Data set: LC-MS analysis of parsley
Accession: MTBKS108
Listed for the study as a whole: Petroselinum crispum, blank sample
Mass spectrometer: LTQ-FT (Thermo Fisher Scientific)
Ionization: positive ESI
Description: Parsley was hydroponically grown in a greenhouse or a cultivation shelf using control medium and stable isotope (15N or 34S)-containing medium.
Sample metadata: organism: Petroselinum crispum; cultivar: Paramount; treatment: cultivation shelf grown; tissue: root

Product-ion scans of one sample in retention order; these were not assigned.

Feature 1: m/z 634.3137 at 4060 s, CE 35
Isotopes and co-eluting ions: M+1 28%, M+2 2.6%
209.1393 100, 210.0887 51, 274.0726 62, 313.1699 32, 328.2858 32, 359.2443 358, 360.2159 613, 361.3001 144, 385.2770 40, 386.3365 72, 402.2755 72, 403.2662 171, 404.3727 38, 414.2463 31, 488.3348 46, 489.3500 103, 505.4457 293, 506.3427 1000, 507.3468 265, 560.4432 105, 617.5613 37

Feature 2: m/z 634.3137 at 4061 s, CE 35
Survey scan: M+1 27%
209.0725 127, 235.1868 39, 274.0777 71, 313.1837 51, 359.2026 876, 385.4453 78, 402.2944 195, 413.1922 42, 488.3369 119, 505.2471 1000, 559.4019 116, 616.4735 35

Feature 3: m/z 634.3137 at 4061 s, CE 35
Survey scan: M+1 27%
208.9933 105, 274.1324 58, 313.2106 47, 359.2573 716, 360.2845 122, 385.3287 85, 402.2522 201, 403.3995 41, 488.3478 101, 505.2701 1000, 506.3213 211, 559.4435 94, 560.4815 33

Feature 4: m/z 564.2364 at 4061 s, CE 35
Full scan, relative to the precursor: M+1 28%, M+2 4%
445.3552 76, 502.3663 48, 520.3765 1000

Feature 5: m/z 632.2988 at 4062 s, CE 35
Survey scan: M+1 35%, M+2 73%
195.8936 91, 204.1025 111, 246.0855 56, 274.2115 82, 295.1587 583, 299.1759 149, 300.2547 87, 307.1463 86, 321.0660 57, 323.3839 55, 333.2529 66, 347.2018 60, 349.2073 87, 356.2334 448, 357.3489 146, 373.2522 72, 382.3358 1000, 384.3790 183, 400.2901 267, 416.2484 102, 417.1725 85, 429.3636 46, 457.4442 50, 485.2828 792, 503.3937 329, 557.4748 185, 599.5471 51, 614.4519 107

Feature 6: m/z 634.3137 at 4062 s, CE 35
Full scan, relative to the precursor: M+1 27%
209.0647 83, 210.1102 48, 274.1591 44, 359.2419 329, 360.2178 553, 361.3102 153, 386.2707 82, 402.2301 83, 403.2198 203, 404.2896 50, 488.2044 34, 489.3262 126, 505.4312 272, 506.3130 1000, 507.2156 241, 560.4158 95, 561.4182 31, 617.4067 35, 618.4515 37

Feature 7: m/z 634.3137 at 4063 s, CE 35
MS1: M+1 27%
209.0573 134, 274.1688 34, 313.1641 46, 359.2125 775, 385.2517 107, 402.2050 222, 413.3348 42, 485.9302 30, 488.3669 113, 505.2231 1000, 559.4412 75, 616.4301 45

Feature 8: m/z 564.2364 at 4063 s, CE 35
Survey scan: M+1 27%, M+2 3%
445.3991 77, 502.4235 51, 520.3738 1000

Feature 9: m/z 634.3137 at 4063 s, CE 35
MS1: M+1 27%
209.0929 114, 274.1890 48, 313.1713 45, 359.2190 669, 360.3351 111, 385.2000 89, 402.2452 187, 403.2733 42, 488.3548 105, 505.2557 1000, 506.4089 178, 559.3239 85, 560.4687 42

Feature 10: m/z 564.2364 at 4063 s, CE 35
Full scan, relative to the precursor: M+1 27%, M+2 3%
445.2927 54, 502.4286 45, 520.3616 1000, 521.3322 431

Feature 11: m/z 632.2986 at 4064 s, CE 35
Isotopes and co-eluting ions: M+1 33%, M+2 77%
195.9703 64, 204.0435 110, 288.2650 56, 295.1388 701, 299.1389 178, 307.1270 96, 314.3407 69, 321.2199 71, 333.3094 127, 335.2956 76, 349.1514 106, 356.2545 398, 357.3364 149, 361.3120 65, 382.2961 1000, 384.3480 138, 400.2810 268, 403.1375 56, 416.2841 74, 417.3624 109, 429.2772 62, 478.4298 71, 485.2648 898, 503.2519 320, 557.4227 225, 599.2380 98, 613.5662 102, 614.5319 69

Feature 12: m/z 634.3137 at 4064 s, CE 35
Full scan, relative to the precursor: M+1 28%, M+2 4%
209.0376 147, 235.0398 32, 274.2019 45, 313.1581 44, 359.2164 867, 383.2595 41, 384.6545 38, 385.3396 85, 402.3022 210, 413.2958 46, 488.4133 98, 505.2778 1000, 559.4101 109, 616.3306 31

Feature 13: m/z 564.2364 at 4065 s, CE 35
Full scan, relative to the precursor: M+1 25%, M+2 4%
445.3439 71, 502.4675 48, 520.3568 1000

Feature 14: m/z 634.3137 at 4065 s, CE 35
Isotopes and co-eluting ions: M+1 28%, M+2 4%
209.0645 92, 274.1039 76, 313.2491 40, 359.2213 698, 360.3097 123, 385.2048 90, 402.2280 185, 403.3457 44, 437.3332 39, 488.2774 81, 505.2783 1000, 506.3348 230, 559.3301 75

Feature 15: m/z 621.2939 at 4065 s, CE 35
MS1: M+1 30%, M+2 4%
474.3436 1000, 475.3102 142

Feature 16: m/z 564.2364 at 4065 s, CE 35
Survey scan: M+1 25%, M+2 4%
445.3010 69, 502.3711 37, 520.3643 1000, 521.3765 331

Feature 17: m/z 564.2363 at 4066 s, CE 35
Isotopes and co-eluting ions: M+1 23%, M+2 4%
445.3798 74, 502.4196 49, 520.3949 1000

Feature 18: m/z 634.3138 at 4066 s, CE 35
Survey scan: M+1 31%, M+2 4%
209.0735 130, 235.0922 32, 263.2507 31, 274.0996 53, 301.2051 35, 303.2231 33, 313.1654 78, 327.2468 31, 359.2028 845, 385.2402 124, 402.2900 265, 413.1314 31, 437.2351 37, 488.4604 138, 505.2867 1000, 559.4056 117, 616.4300 50

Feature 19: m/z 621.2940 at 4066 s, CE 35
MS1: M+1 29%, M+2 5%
474.3608 1000, 475.3007 119

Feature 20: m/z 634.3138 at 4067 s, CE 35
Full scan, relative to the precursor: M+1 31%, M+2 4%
208.9712 116, 235.1772 31, 274.0706 59, 313.1934 46, 359.2189 792, 360.3138 126, 385.1429 100, 402.1955 197, 403.3403 40, 413.2733 35, 488.3664 101, 505.2853 1000, 506.3426 191, 559.4186 101

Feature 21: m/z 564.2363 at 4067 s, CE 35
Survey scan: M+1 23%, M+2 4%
445.3184 58, 446.3491 37, 502.3446 42, 520.3875 1000, 521.3460 448

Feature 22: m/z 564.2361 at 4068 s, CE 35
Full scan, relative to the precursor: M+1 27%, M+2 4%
445.3698 64, 502.4671 45, 520.3658 1000

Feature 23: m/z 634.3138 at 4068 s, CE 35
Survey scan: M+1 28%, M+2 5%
209.1224 111, 274.1423 58, 295.2451 32, 313.2321 63, 327.3515 44, 359.2230 789, 383.3752 34, 385.2986 88, 402.1830 210, 413.3385 38, 488.3958 130, 505.3488 1000, 559.3809 119, 616.5249 34

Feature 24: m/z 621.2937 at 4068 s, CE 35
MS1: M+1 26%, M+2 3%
474.3815 1000, 475.3120 123

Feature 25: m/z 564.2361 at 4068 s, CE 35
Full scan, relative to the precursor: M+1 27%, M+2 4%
445.3041 63, 446.3796 32, 502.3959 42, 520.3616 1000, 521.3525 379

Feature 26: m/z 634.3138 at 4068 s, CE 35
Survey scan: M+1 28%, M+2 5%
209.0536 112, 274.0533 52, 313.2202 36, 359.2256 687, 360.3282 122, 385.3589 83, 402.1769 182, 403.3229 34, 488.3264 104, 489.4207 32, 505.2859 1000, 506.3619 181, 559.3456 91, 616.4079 33, 617.4579 31

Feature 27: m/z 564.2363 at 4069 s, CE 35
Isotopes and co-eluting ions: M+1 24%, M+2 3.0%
445.2632 62, 502.4283 49, 520.3337 1000

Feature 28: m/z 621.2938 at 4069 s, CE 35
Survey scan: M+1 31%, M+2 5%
474.3828 1000, 475.3063 114

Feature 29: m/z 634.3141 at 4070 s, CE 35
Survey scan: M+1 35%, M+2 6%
208.9821 122, 235.2339 38, 263.1473 35, 274.1443 46, 313.2406 32, 327.3321 33, 359.2438 762, 383.2518 31, 385.3156 105, 401.7847 41, 402.3903 149, 413.2292 33, 486.3394 51, 487.6992 31, 488.4241 114, 505.2619 1000, 559.4663 92, 616.3616 46

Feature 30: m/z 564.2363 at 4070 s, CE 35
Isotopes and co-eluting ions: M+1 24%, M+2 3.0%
445.3061 56, 502.3417 38, 520.3886 1000, 521.3477 386
